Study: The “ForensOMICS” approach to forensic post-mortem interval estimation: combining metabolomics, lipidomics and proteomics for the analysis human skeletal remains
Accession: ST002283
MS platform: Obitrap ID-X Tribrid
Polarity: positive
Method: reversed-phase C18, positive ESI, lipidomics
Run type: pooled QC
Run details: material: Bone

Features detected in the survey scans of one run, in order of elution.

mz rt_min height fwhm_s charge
476.2898 1.72 1.2e6 6 -
645.4024 1.72 1.0e6 4 2
432.2635 1.72 9.6e5 7 -
667.4156 1.72 6.9e5 5 2
355.1988 1.72 5.7e5 8 -
388.2379 1.72 4.8e5 5 -
601.3759 1.73 1.2e6 6 2
623.3889 1.73 9.3e5 5 2
535.3363 1.75 1.3e6 6 2
964.5851 1.76 1.9e6 3 1
920.5588 1.76 1.8e6 5 1
513.3232 1.76 1.5e6 9 2
557.3494 1.76 1.3e6 7 2
1008.6119 1.76 1.3e6 3 1
579.3624 1.76 1.3e6 6 2
1052.6376 1.76 1.2e6 2 1
1080.7989 1.76 1.1e6 3 1
1168.8509 1.76 1.1e6 3 -
985.5143 1.76 1.0e6 2 -
941.4877 1.76 8.4e5 2 -
398.2765 1.76 8.0e5 6 -
463.2323 1.76 7.9e5 2 -
1096.6636 1.76 7.9e5 3 1
442.3027 1.76 7.7e5 5 -
1029.5412 1.76 7.7e5 3 -
697.4333 1.76 6.8e5 9 -
486.3290 1.76 6.6e5 4 -
861.6716 1.76 5.8e5 3 -
1184.8451 1.76 5.6e5 5 -
507.2581 1.76 5.5e5 4 -
1140.6911 1.76 5.5e5 2 1
405.2126 1.76 5.2e5 5 -
419.2061 1.76 5.1e5 3 -
876.5322 1.77 1.8e6 7 -
491.3104 1.79 1.4e6 8 2
469.2972 1.80 1.1e6 9 2
833.5109 1.80 8.5e5 9 -
447.2844 1.80 6.4e5 7 2
697.9346 1.80 4.9e5 10 -
588.3718 1.81 6.1e5 9 -
587.3677 1.84 2.3e6 7 2
788.4804 1.84 2.2e6 8 1
521.3287 1.84 2.0e6 8 2
832.5067 1.84 1.8e6 9 -
612.3755 1.84 1.7e6 3 1
631.3938 1.84 1.6e6 8 2
653.4071 1.84 1.3e6 7 2
443.2345 1.84 1.0e6 6 1
362.3067 1.84 6.8e5 7 -
353.2312 1.84 6.2e5 6 -
354.2499 1.84 6.2e5 7 -
1156.7001 1.84 5.9e5 8 -
705.4394 1.84 5.3e5 10 1
677.3316 1.84 5.2e5 5 -
656.4022 1.85 2.3e6 6 1
499.3158 1.85 1.5e6 9 2
675.4201 1.85 1.1e6 9 2
665.4217 1.85 9.8e5 2 -
877.5360 1.85 8.9e5 9 -
568.3493 1.85 8.7e5 5 1
763.4930 1.85 7.9e5 3 -
858.6032 1.85 7.6e5 5 -
356.3537 1.85 7.3e5 9 -
785.5055 1.85 6.9e5 3 2
741.4806 1.85 6.1e5 6 2
719.9705 1.85 5.9e5 5 -
735.9886 1.85 5.6e5 13 -
646.9715 1.85 5.3e5 4 -
504.3036 1.85 5.1e5 4 -
586.4488 1.85 4.9e5 6 -
1024.6220 1.88 2.2e6 5 1
1068.6477 1.88 1.3e6 6 1
1124.8257 1.88 1.1e6 2 -
1112.6738 1.88 9.2e5 6 1
957.4998 1.88 7.1e5 5 -
705.9407 1.88 5.2e5 8 -
879.6132 1.92 1.2e6 6 -
661.4126 1.92 1.1e6 5 2
683.4256 1.92 7.0e5 9 2
869.4463 1.92 5.4e5 7 -
913.4733 1.92 5.1e5 3 -
556.4432 1.95 1.5e6 6 -
595.3730 1.95 1.5e6 5 2
617.3861 1.95 1.4e6 6 2
646.4712 1.95 1.2e6 21 1
437.3752 1.95 5.0e5 6 -
468.3910 1.96 1.9e6 6 1
639.3994 1.96 1.4e6 5 2
836.5911 1.96 1.1e6 6 -
496.4224 1.96 6.9e5 7 1
1172.7110 1.96 5.2e5 5 1
512.4172 1.97 1.8e6 6 1
573.3597 1.97 1.6e6 5 2
424.3650 1.97 1.2e6 11 1
1084.6584 1.97 1.0e6 4 1
452.3963 1.97 9.2e5 6 1
408.3701 1.97 8.7e5 6 1
1128.6844 1.97 8.0e5 5 1
583.0772 1.97 5.7e5 7 -
551.3467 1.98 1.3e6 5 2
529.3336 1.98 1.1e6 6 2
558.4202 1.98 1.1e6 8 -
602.4457 1.98 1.0e6 7 1
624.4570 1.98 8.3e5 25 -
593.0897 1.98 7.7e5 3 -
380.3389 1.98 6.4e5 7 -
578.4146 1.98 6.2e5 10 -
537.6782 1.98 4.9e5 14 -
672.4124 1.99 2.2e6 6 1
1040.6320 1.99 1.2e6 8 -
478.3231 1.99 7.1e5 6 1
502.3493 2.03 5.8e5 6 2
996.6063 2.04 1.9e6 7 1
628.3859 2.04 1.7e6 5 1
356.2809 2.04 1.1e6 9 -
1041.6355 2.04 7.8e5 8 -
422.3858 2.04 7.8e5 7 1
604.3860 2.04 7.1e5 6 -
514.3953 2.04 7.0e5 7 1
584.3595 2.05 1.2e6 5 1
483.3780 2.05 7.6e5 34 -
470.3700 2.05 7.4e5 5 -
466.4118 2.05 7.2e5 5 1
616.4617 2.06 2.3e6 5 1
952.5801 2.06 2.3e6 5 1
854.5851 2.06 1.8e6 6 1
784.5348 2.06 1.6e6 5 1
572.4358 2.06 1.5e6 9 -
814.5779 2.06 1.1e6 17 -
898.6111 2.06 8.9e5 6 1
368.3177 2.06 7.9e5 8 -
902.1287 2.06 7.8e5 8 -
746.5276 2.06 7.6e5 5 -
483.4104 2.06 7.3e5 8 -
964.7159 2.06 7.3e5 11 -
736.5352 2.06 7.2e5 5 1
426.3443 2.06 6.6e5 5 -
540.3336 2.06 6.5e5 5 1
480.3361 2.06 5.6e5 6 2
510.4379 2.06 5.5e5 4 -
360.3122 2.06 5.4e5 9 -
790.5531 2.06 5.3e5 5 -
598.0871 2.06 5.1e5 16 -
524.3755 2.10 6.0e5 9 -
1097.7983 2.10 4.8e5 14 -
418.3544 2.11 5.0e5 11 -
776.4756 2.13 2.1e6 4 1
406.2817 2.13 1.6e6 4 1
1124.8258 2.13 1.5e6 2 -
1036.7734 2.13 1.5e6 4 1
948.7213 2.13 1.5e6 6 1
1080.7999 2.13 1.4e6 4 1
992.7475 2.13 1.3e6 5 -
732.4494 2.13 1.3e6 5 -
614.4495 2.13 1.3e6 4 -
528.4107 2.13 1.2e6 8 1
361.2235 2.13 1.1e6 5 -
382.3333 2.13 1.1e6 8 -
571.4623 2.13 1.0e6 4 -
1096.7942 2.13 1.0e6 2 -
658.4760 2.13 9.9e5 5 -
816.6425 2.13 9.1e5 10 -
484.3856 2.13 9.0e5 9 1
772.5317 2.13 9.0e5 3 -
702.5017 2.13 8.5e5 6 -
920.6895 2.13 8.5e5 10 -
901.6269 2.13 8.3e5 8 1
865.5982 2.13 8.0e5 5 -
1184.8478 2.13 7.9e5 4 1
531.3884 2.13 7.7e5 4 -
771.4883 2.13 7.6e5 3 -
1169.8556 2.13 7.6e5 6 1
1008.7422 2.13 7.3e5 6 -
880.6166 2.13 7.2e5 7 -
687.4340 2.13 7.2e5 4 -
395.2785 2.13 7.1e5 6 -
753.4738 2.13 7.1e5 8 2
797.5006 2.13 7.0e5 4 -
1052.7682 2.13 6.8e5 6 -
440.3598 2.13 6.7e5 7 -
923.6399 2.13 6.6e5 5 -
1140.8211 2.13 6.6e5 9 1
728.5903 2.13 6.6e5 8 1
532.3868 2.13 6.3e5 6 1
383.2058 2.13 6.1e5 5 -
576.4134 2.13 6.1e5 9 -
771.0533 2.13 6.1e5 10 -
540.4487 2.13 5.6e5 22 -
663.4657 2.13 5.5e5 6 -
621.3959 2.13 5.5e5 5 -
945.6532 2.13 5.5e5 10 2
355.2852 2.13 5.3e5 6 -
509.7003 2.13 5.1e5 7 -
684.5635 2.13 5.1e5 10 -
584.4748 2.13 4.9e5 5 -
575.4147 2.14 7.1e5 4 -
727.4623 2.14 5.7e5 5 -
468.3101 2.14 5.7e5 5 -
570.4223 2.16 7.5e5 7 -
371.3285 2.16 6.6e5 5 1
733.4525 2.16 5.9e5 5 -
634.4541 2.18 2.2e6 6 1
494.3255 2.18 1.2e6 7 1
629.4402 2.18 7.2e5 5 1
520.3572 2.18 6.6e5 4 1
688.4230 2.18 6.4e5 5 1
526.3962 2.21 5.0e5 8 -
520.3406 2.22 2.3e6 6 1
590.4277 2.22 2.0e6 5 1
403.2342 2.22 1.6e6 5 1
448.2922 2.22 1.6e6 5 1
619.4408 2.22 1.1e6 3 -
732.5483 2.22 9.7e5 9 -
397.3522 2.22 7.9e5 9 -
776.5747 2.22 7.8e5 5 1
633.4117 2.22 7.8e5 6 1
820.6003 2.22 6.3e5 6 -
709.4480 2.22 5.8e5 9 -
381.2993 2.23 4.9e5 6 -
546.4015 2.25 1.4e6 6 1
672.5280 2.25 7.7e5 8 1
918.5172 2.28 7.9e5 8 -
641.7789 2.28 5.8e5 5 -
502.3756 2.29 1.0e6 6 -
656.4558 2.29 4.9e5 7 3
613.4442 2.30 5.6e5 5 -
655.4544 2.31 6.6e5 4 -
665.4226 2.31 5.7e5 9 -
649.4525 2.31 5.0e5 3 -
515.5527 2.32 1.9e6 2 1
637.4429 2.32 1.7e6 3 1
644.4966 2.32 1.6e6 5 1
507.2734 2.32 1.4e6 4 1
639.4586 2.32 1.2e6 3 1
688.5223 2.32 9.9e5 9 -
576.4978 2.32 9.8e5 3 1
597.7527 2.32 8.2e5 8 3
487.3623 2.32 7.3e5 4 -
612.7627 2.32 7.1e5 7 3
531.3885 2.32 6.8e5 5 -
909.6250 2.32 6.8e5 3 2
573.4529 2.32 6.1e5 7 1
443.3370 2.32 5.9e5 3 -
575.4148 2.32 5.8e5 4 -
410.3646 2.32 5.4e5 10 -
730.5695 2.32 4.9e5 6 -
664.3961 2.32 4.8e5 4 -
463.1325 2.33 2.2e6 5 1
600.4698 2.33 2.0e6 5 1
616.4617 2.33 1.9e6 5 1
445.1219 2.33 1.3e6 4 1
371.1030 2.33 1.2e6 5 -
788.6112 2.33 1.2e6 5 1
583.0774 2.33 9.6e5 8 3
627.1036 2.33 8.9e5 6 3
659.5153 2.33 8.4e5 4 -
742.5122 2.33 8.3e5 5 1
887.6118 2.33 7.3e5 6 2
458.3495 2.33 7.2e5 5 1
508.3272 2.33 6.8e5 2 -
931.6379 2.33 6.5e5 5 2
642.4950 2.33 6.4e5 10 -
834.6167 2.33 6.1e5 17 -
700.5588 2.33 5.2e5 5 -
561.3990 2.33 5.1e5 4 -
641.4737 2.33 4.9e5 5 -
865.5981 2.35 1.2e6 9 2
508.1899 2.36 1.2e6 6 1
568.4019 2.36 1.0e6 8 -
583.7462 2.36 5.5e5 8 -
400.3438 2.37 8.8e5 6 1
568.7361 2.39 1.0e6 6 3
553.7264 2.41 1.1e6 8 3
539.0511 2.41 1.1e6 7 3
821.5720 2.42 2.2e6 5 2
843.5852 2.42 1.5e6 9 2
426.3596 2.42 1.3e6 5 1
674.4643 2.42 6.0e5 5 1
620.3690 2.42 5.0e5 6 -
512.4173 2.43 1.9e6 7 1
517.3727 2.43 1.1e6 3 1
619.4409 2.43 1.1e6 3 1
575.4147 2.43 1.1e6 3 1
576.3429 2.43 9.0e5 5 1
608.4543 2.43 8.8e5 4 1
663.4669 2.43 8.4e5 2 1
561.3988 2.43 8.1e5 2 -
581.2982 2.43 6.5e5 3 -
524.3621 2.43 6.2e5 6 -
707.4945 2.43 6.1e5 3 -
647.4510 2.43 6.0e5 6 1
605.4255 2.43 5.9e5 5 -
531.3883 2.44 1.2e6 3 1
641.4746 2.44 1.1e6 6 1
818.5884 2.44 1.0e6 3 1
816.5740 2.44 6.5e5 4 1
393.2115 2.44 5.0e5 2 -
962.7388 2.46 5.6e5 5 -
589.4480 2.46 4.8e5 7 1
631.4557 2.47 1.8e6 6 1
639.4894 2.47 1.3e6 5 1
575.4684 2.47 1.1e6 6 1
939.7550 2.47 1.0e6 5 1
629.4402 2.47 9.4e5 6 1
509.7003 2.47 6.3e5 11 3
454.2946 2.47 5.7e5 4 -
961.7357 2.47 5.2e5 5 -
385.2280 2.47 4.9e5 7 -
376.3205 2.47 4.8e5 5 -
468.3912 2.48 1.9e6 8 1
633.4712 2.48 1.4e6 8 1
402.3595 2.48 1.3e6 5 1
473.3466 2.48 9.5e5 5 1
524.7101 2.48 8.7e5 9 -
352.3224 2.48 6.6e5 8 1
366.3384 2.48 6.3e5 7 1
623.5119 2.48 6.0e5 4 -
650.4407 2.49 9.4e5 8 -
487.3623 2.49 8.9e5 6 1
443.3364 2.49 5.7e5 3 -
768.4913 2.49 5.6e5 2 -
808.5712 2.49 5.5e5 6 1
360.3639 2.49 4.8e5 5 -
654.5316 2.51 6.6e5 19 1
424.3651 2.52 1.6e6 8 1
398.3645 2.52 8.0e5 6 -
532.3166 2.52 7.8e5 5 1
656.5467 2.52 5.8e5 7 -
687.4341 2.52 5.6e5 12 -
702.5382 2.57 1.8e6 18 -
438.3806 2.57 1.8e6 18 -
510.3572 2.57 1.8e6 5 1
1124.8255 2.57 1.6e6 6 1
367.3701 2.57 1.5e6 3 1
488.2908 2.57 1.3e6 3 1
772.6160 2.57 1.2e6 5 -
505.8930 2.57 1.1e6 28 -
1096.7947 2.57 1.0e6 5 -
480.3699 2.57 1.0e6 7 1
420.3337 2.57 9.7e5 5 1
540.4487 2.57 9.6e5 3 -
363.3119 2.57 9.4e5 6 -
448.3651 2.57 9.4e5 3 1
880.6161 2.57 9.3e5 3 -
408.3701 2.57 8.8e5 4 -
760.5796 2.57 8.6e5 3 -
483.4104 2.57 8.3e5 12 -
680.4751 2.57 8.3e5 8 3
380.3390 2.57 8.3e5 5 -
965.7184 2.57 7.7e5 3 -
716.5540 2.57 7.2e5 7 1
491.8775 2.57 7.0e5 6 -
516.3217 2.57 7.0e5 2 -
567.0290 2.57 6.9e5 2 3
510.4383 2.57 6.6e5 2 -
817.6458 2.57 6.3e5 5 -
797.4995 2.57 6.2e5 8 -
506.3619 2.57 6.1e5 7 -
581.7040 2.57 6.0e5 6 -
810.5503 2.57 5.7e5 3 -
688.4857 2.57 5.4e5 7 -
909.6239 2.57 5.1e5 10 -
992.7468 2.58 1.5e6 6 1
949.7242 2.58 7.8e5 5 1
383.3439 2.58 6.1e5 6 1
695.1491 2.58 5.8e5 5 3
1011.6920 2.58 5.1e5 3 1
370.3698 2.59 6.1e5 5 -
666.4681 2.59 5.4e5 9 -
989.6795 2.59 5.0e5 12 1
782.5067 2.63 1.7e6 5 1
438.2998 2.63 1.3e6 6 1
537.1509 2.63 1.3e6 5 1
651.1234 2.63 1.0e6 7 3
666.1331 2.63 7.5e5 9 -
967.6668 2.63 7.5e5 6 2
519.1405 2.63 7.1e5 5 1
1184.8483 2.64 1.9e6 6 1
990.1816 2.64 5.2e5 10 -
518.3707 2.66 1.4e6 6 -
666.4964 2.66 6.0e5 6 -
665.7987 2.67 6.3e5 9 -
1140.8218 2.68 2.1e6 5 1
672.5283 2.68 6.2e5 13 -
945.6545 2.69 1.1e6 7 2
636.4481 2.69 1.1e6 10 3
621.7722 2.70 1.6e6 9 1
923.6405 2.70 1.5e6 6 2
607.7656 2.70 1.2e6 8 -
622.4416 2.70 1.1e6 8 -
607.0967 2.74 2.0e6 7 3
622.1066 2.74 1.8e6 9 -
593.0897 2.74 1.7e6 5 -
1080.7993 2.74 1.6e6 5 1
505.3917 2.74 1.6e6 34 -
1036.7728 2.74 1.6e6 5 1
584.4746 2.74 1.1e6 4 1
572.4338 2.74 1.1e6 8 -
816.6426 2.74 9.8e5 11 -
394.3543 2.74 8.9e5 17 -
